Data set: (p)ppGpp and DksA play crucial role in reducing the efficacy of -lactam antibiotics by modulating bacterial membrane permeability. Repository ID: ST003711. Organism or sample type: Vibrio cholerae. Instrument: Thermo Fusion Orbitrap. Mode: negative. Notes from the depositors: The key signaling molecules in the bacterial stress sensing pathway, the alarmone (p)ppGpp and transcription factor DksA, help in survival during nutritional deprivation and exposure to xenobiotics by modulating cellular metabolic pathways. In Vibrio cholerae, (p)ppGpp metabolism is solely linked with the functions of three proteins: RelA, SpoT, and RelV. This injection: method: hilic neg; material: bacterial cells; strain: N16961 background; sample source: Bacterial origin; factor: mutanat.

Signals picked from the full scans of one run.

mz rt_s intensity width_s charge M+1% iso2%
660.6634 138 3.3e4 50 - - -
642.3297 138 2.8e4 41 - - -
947.0088 138 2.6e4 41 - - -
553.9909 138 2.4e4 41 - - -
926.3456 138 2.4e4 23 - - -
678.9966 138 2.4e4 46 - - -
838.2564 138 2.3e4 48 - - -
838.3399 138 2.3e4 48 - - -
802.6711 138 2.3e4 55 - - -
518.6554 138 2.0e4 30 3 63 -
819.0081 138 1.9e4 23 - - -
930.2628 138 1.8e4 30 - - -
675.0025 138 1.8e4 48 - - -
821.0049 138 1.8e4 44 - - -
945.2608 138 1.7e4 46 - - -
656.6695 138 1.7e4 46 - - -
661.9947 138 1.6e4 50 - - -
877.7594 138 1.5e4 25 - - -
570.9931 138 1.5e4 52 - - -
781.0090 138 1.5e4 50 - - -
800.0085 138 1.5e4 50 - - -
643.6614 138 1.4e4 41 - - -
844.2366 138 1.4e4 23 - - -
274.4826 138 1.4e4 48 - - -
621.9990 138 1.4e4 44 - - -
171.0429 138 1.2e4 21 - - -
326.4874 138 1.2e4 12 - - -
929.2645 138 1.0e4 34 - - -
178.9495 138 1.0e4 14 - - -
851.7552 138 8.6e3 16 - - -
658.9991 138 8.2e3 9 - - -
96.9874 139 5.9e4 44 - - -
946.0103 139 5.2e4 50 2 59 -
692.6704 139 4.3e4 41 - - -
435.4895 139 3.4e4 44 - - -
553.3254 139 3.4e4 44 - - -
488.4926 139 3.0e4 44 - - -
692.0046 139 3.0e4 52 - - -
516.6586 139 2.8e4 39 - - -
802.0058 139 2.7e4 48 - - -
800.6745 139 2.3e4 46 - - -
876.7605 139 1.6e4 32 2 103 -
878.7568 139 1.6e4 43 2 96 -
589.3264 139 1.6e4 46 - - -
623.3304 139 1.5e4 46 - - -
941.5174 139 1.4e4 44 - - -
904.7600 139 1.3e4 18 - - -
700.3121 139 1.1e4 12 - - -
624.6614 139 1.1e4 32 - - -
338.9492 139 8.7e3 18 - - -
918.0096 139 8.2e3 20 - - -
460.9926 141 5.3e4 50 - - -
497.6595 141 4.9e4 43 - - -
220.9380 141 3.4e4 48 - - -
641.6641 141 2.8e4 44 - - -
426.9884 141 2.5e4 37 - - -
501.6535 141 2.3e4 39 - - -
275.4812 141 2.3e4 43 - - -
110.9167 141 2.2e4 46 - - -
353.9874 141 2.1e4 36 - - -
657.3349 141 2.1e4 50 - - -
127.0166 141 2.0e4 18 - - -
513.9958 141 1.9e4 43 - - -
931.2613 141 1.8e4 28 - - -
586.6637 141 1.6e4 52 - - -
607.6598 141 1.6e4 28 - - -
408.6550 141 1.5e4 46 - - -
932.7600 141 1.4e4 46 - - -
555.3221 141 1.2e4 21 - - -
979.3486 143 5.7e4 44 - - -
218.9409 143 5.0e4 46 - - -
783.0062 143 4.4e4 46 - - -
517.9898 143 4.3e4 48 - - -
302.9813 143 4.1e4 44 - - -
783.6719 143 4.0e4 44 - - -
408.9878 143 3.4e4 41 - - -
358.9801 143 2.9e4 41 - - -
384.4833 143 2.8e4 43 - - -
427.6539 143 2.7e4 43 - - -
381.4877 143 2.7e4 41 - - -
445.3219 143 2.6e4 46 - - -
837.6742 143 2.5e4 46 - - -
837.2579 143 2.4e4 39 - - -
983.3430 143 2.3e4 44 - - -
732.6661 143 2.3e4 53 - - -
276.4797 143 2.2e4 43 - - -
838.7555 143 2.0e4 43 - - -
891.5091 143 1.9e4 46 - - -
606.9942 143 1.6e4 46 - - -
252.9736 143 1.5e4 44 - - -
876.0054 143 1.5e4 53 - - -
110.9853 143 1.4e4 23 - - -
845.6489 143 1.4e4 64 - - -
170.0238 143 1.3e4 27 - - -
380.4891 143 1.2e4 23 - - -
549.9967 143 1.2e4 41 - - -
924.3486 143 1.0e4 20 - - -
893.5064 143 1.0e4 12 - - -
843.7378 143 9.2e3 20 - - -
116.0038 143 8.8e3 28 - - -
